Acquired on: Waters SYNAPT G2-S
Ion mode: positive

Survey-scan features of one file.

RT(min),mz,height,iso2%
24.06,966.230,2.6e2,-
24.06,561.336,3.5e2,-
24.06,239.150,3.0e2,-
24.06,391.290,3.0e2,-
24.06,314.886,2.8e2,-
24.08,806.550,4.9e2,-
24.08,171.151,4.1e2,-
24.08,240.234,4.0e2,-
24.08,746.572,3.6e2,-
24.08,349.333,2.6e2,-
24.08,527.254,3.0e2,-
24.08,571.318,2.7e2,-
24.08,1055.368,3.3e2,-
24.09,503.430,4.8e2,-
24.09,438.381,3.8e2,-
24.09,104.994,3.5e2,-
24.09,286.338,2.8e2,-
24.10,761.543,3.1e2,-
24.10,143.119,3.0e2,-
24.10,560.343,3.0e2,-
24.11,388.183,3.4e2,-
24.11,505.325,3.4e2,-
24.11,1053.348,3.1e2,-
24.11,337.286,2.8e2,-
24.11,477.267,2.7e2,-
24.11,157.135,2.7e2,-
24.11,621.337,3.3e2,-
24.11,308.711,4.5e2,-
24.12,628.507,3.0e2,-
24.12,349.331,3.0e2,-
24.12,492.282,4.8e2,-
24.12,337.361,4.7e2,-
24.12,286.339,3.8e2,-
24.12,331.718,3.6e2,-
24.12,485.316,2.9e2,-
24.12,493.286,2.8e2,-
24.13,431.315,5.0e2,-
24.13,513.315,3.9e2,-
24.13,488.355,2.8e2,-
24.13,129.104,5.1e2,-
24.13,320.240,3.9e2,-
24.13,762.525,5.0e2,-
24.14,325.215,4.3e2,-
24.14,331.220,3.6e2,-
24.14,309.332,3.5e2,-
24.14,338.248,3.5e2,-
24.14,196.922,2.6e2,-
24.16,505.273,4.2e2,-
24.16,895.236,4.2e2,-
24.16,605.406,3.8e2,-
24.16,361.367,3.1e2,-
24.17,240.233,3.4e2,-
24.17,633.353,3.3e2,-
24.17,338.971,4.4e2,-
24.17,924.280,3.8e2,-
24.17,538.363,3.4e2,-
24.17,1004.346,3.2e2,-
24.18,658.521,3.0e2,-
24.18,239.151,2.6e2,-
24.18,503.287,3.9e2,-
24.18,337.791,2.9e2,-
24.18,258.282,4.1e2,-
24.20,1052.336,3.7e2,-
24.20,615.491,3.2e2,-
24.20,505.267,2.6e2,-
24.20,271.313,3.2e2,-
24.20,376.283,3.0e2,-
24.20,309.328,2.7e2,-
24.21,327.376,4.0e2,-
24.21,608.364,2.6e2,-
24.21,503.304,4.5e2,-
24.21,314.884,4.4e2,-
24.21,337.290,4.1e2,-
24.21,424.334,2.7e2,-
24.22,560.343,3.8e2,-
24.22,327.914,3.8e2,-
24.22,514.298,3.6e2,-
24.22,924.255,3.6e2,-
24.22,503.297,2.8e2,-
24.22,447.273,2.7e2,-
24.22,951.301,4.9e2,-
24.22,413.272,4.2e2,-
24.22,279.094,3.5e2,-
24.22,352.574,3.5e2,-
24.22,493.287,2.8e2,-
24.22,545.345,2.5e2,-
24.22,1052.346,4.9e2,-
24.22,571.462,3.5e2,-
24.22,308.710,3.4e2,-
24.22,125.109,3.3e2,-
24.22,198.161,2.9e2,-
24.24,618.337,2.7e2,-
24.25,351.906,4.9e2,-
24.25,256.301,4.6e2,-
24.25,543.326,3.3e2,-
24.25,157.135,2.8e2,-
24.25,237.235,4.8e2,-
24.25,482.414,4.7e2,-
24.25,463.312,3.6e2,-
24.25,143.021,2.9e2,-
24.25,1033.365,2.9e2,-
24.25,333.338,4.6e2,-
24.25,944.258,4.5e2,-
24.25,945.245,2.8e2,-
24.26,617.333,4.3e2,-
24.26,368.429,3.7e2,-
24.26,895.238,3.1e2,-
24.26,195.124,3.0e2,-
24.26,313.567,3.0e2,-
24.26,489.267,2.7e2,-
24.26,1032.375,3.8e2,-
24.26,477.267,3.6e2,-
24.26,265.267,3.5e2,-
24.26,807.548,2.6e2,-
24.27,142.037,3.1e2,-
24.27,1053.339,3.0e2,-
24.27,335.345,4.5e2,-
24.27,702.543,3.4e2,-
24.27,305.896,3.2e2,-
24.27,282.283,3.1e2,-
24.27,342.919,2.7e2,-
24.28,301.288,3.4e2,-
24.28,540.451,3.1e2,-
24.28,960.210,3.5e2,-
24.28,291.225,2.9e2,-
24.28,872.594,2.8e2,-
24.28,421.240,2.7e2,-
24.28,337.360,4.6e2,-
24.28,262.984,4.2e2,-
24.28,505.273,3.5e2,-
24.28,438.382,3.3e2,-
24.28,315.219,2.7e2,-
24.29,129.104,4.5e2,-
24.29,762.526,4.0e2,-
24.29,325.215,3.7e2,-
24.29,727.424,2.6e2,-
24.29,171.115,3.7e2,-
24.29,320.576,3.7e2,-
24.29,342.724,3.3e2,-
24.29,571.320,2.7e2,-
24.29,526.437,4.4e2,-
24.29,329.256,3.6e2,-
24.29,361.370,2.6e2,-
24.30,514.299,3.9e2,-
24.30,617.340,3.0e2,-
24.30,503.282,2.8e2,-
24.30,199.183,2.8e2,-
24.31,256.303,3.8e2,-
24.31,196.920,2.8e2,-
24.31,143.020,3.4e2,-
24.31,1062.350,3.7e2,-
24.31,271.314,3.4e2,-
24.31,447.277,3.2e2,-
24.32,448.254,3.3e2,-
24.32,368.428,2.9e2,-
24.32,320.578,3.6e2,-
24.32,240.235,3.6e2,-
24.32,727.432,3.2e2,-
24.32,1068.308,2.7e2,-
24.32,205.164,3.2e2,-
24.33,305.896,3.3e2,-
24.33,1053.350,2.7e2,-
24.33,503.305,3.3e2,-
24.33,433.242,2.9e2,-
24.33,347.166,2.8e2,-
24.33,944.253,3.8e2,-
24.33,391.344,2.8e2,-
24.34,329.252,4.9e2,-
24.34,488.349,4.1e2,-
24.34,351.903,4.0e2,-
24.34,180.980,3.2e2,-
24.34,331.719,4.1e2,-
24.34,463.312,3.8e2,-
24.34,388.182,2.6e2,-
24.35,290.892,4.7e2,-
24.35,503.284,2.7e2,-
24.35,217.106,2.5e2,-
24.35,560.332,2.6e2,-
24.36,337.287,5.0e2,-
24.36,447.276,3.5e2,-
24.36,139.126,3.3e2,-
24.36,543.324,3.1e2,-
24.36,571.320,3.0e2,-
24.36,576.341,2.9e2,-
24.36,806.547,2.8e2,-
24.36,1004.344,3.5e2,-
24.36,551.338,2.9e2,-
24.36,305.893,4.3e2,-
24.36,198.162,3.4e2,-
24.36,282.283,3.1e2,-
24.36,320.240,2.8e2,-
24.37,342.918,2.7e2,-
24.37,894.220,2.6e2,-
24.37,320.909,2.9e2,-
24.38,314.886,3.9e2,-
24.38,526.438,3.9e2,-
24.38,558.328,2.9e2,-
24.41,894.230,4.9e2,-
24.41,329.254,4.2e2,-
24.41,312.365,2.6e2,-
24.42,139.125,2.7e2,-
24.42,806.555,2.6e2,-
24.42,104.994,2.7e2,-
24.43,320.575,3.9e2,-
24.43,617.337,3.1e2,-
24.44,331.221,4.5e2,-
24.44,446.278,4.9e2,-
24.44,268.266,3.6e2,-
24.44,761.536,3.2e2,-
24.45,327.376,3.1e2,-
24.45,488.349,3.0e2,-
24.45,493.286,2.7e2,-
24.45,331.216,3.9e2,-
24.46,503.285,3.3e2,-
24.47,171.152,4.3e2,-
24.47,922.249,4.5e2,-
24.48,614.486,2.8e2,-
24.48,331.217,4.7e2,-
24.48,923.274,3.2e2,-
24.48,299.342,3.6e2,-
24.50,256.968,4.7e2,-
24.50,258.282,3.2e2,-
24.50,924.262,2.5e2,-
24.50,761.528,4.1e2,-
24.50,320.242,3.3e2,-
24.51,503.428,2.8e2,-
24.52,570.466,4.3e2,-
24.52,351.909,3.4e2,-
24.52,59.062,2.9e2,-
24.52,149.026,2.5e2,-
24.52,482.411,3.5e2,-
24.53,325.215,2.5e2,-
24.54,329.255,4.4e2,-
24.54,492.285,3.9e2,-
24.54,894.240,3.8e2,-
24.54,1031.377,2.8e2,-
24.55,388.184,2.5e2,-
24.55,258.282,3.5e2,-
24.55,360.365,2.8e2,-
24.56,139.125,4.0e2,-
24.56,477.264,2.8e2,-
24.56,421.241,3.3e2,-
24.56,304.302,2.9e2,-
24.57,558.327,2.8e2,-
24.57,329.322,5.0e2,-
24.57,514.298,3.2e2,-
24.57,360.368,2.6e2,-
24.58,503.328,3.5e2,-
24.59,922.272,4.8e2,-
24.59,761.530,2.9e2,-
24.61,448.261,4.9e2,-
24.61,292.144,3.1e2,-
24.61,526.436,2.5e2,-
24.64,229.053,2.8e2,-
24.65,447.277,2.9e2,-
24.69,477.262,2.7e2,-
24.69,279.096,2.6e2,-
24.69,158.014,2.7e2,-
24.70,171.115,3.2e2,-
24.70,292.142,3.3e2,-
24.71,492.283,3.4e2,-
24.71,140.004,2.5e2,-
24.72,325.216,2.8e2,-
24.74,244.647,2.7e2,-
24.74,448.253,3.4e2,-
24.74,194.119,2.6e2,-
24.76,477.266,3.0e2,-
24.76,129.105,3.3e2,-
24.77,170.131,4.8e2,-
24.77,492.286,4.1e2,-
24.79,158.014,2.5e2,-
24.86,229.051,4.1e2,-
24.89,308.711,2.5e2,-
24.90,284.334,4.0e2,-
24.91,421.243,2.8e2,-
24.91,355.134,2.6e2,-
24.92,331.217,2.8e2,-
24.92,492.285,2.8e2,-
24.93,140.005,2.6e2,-
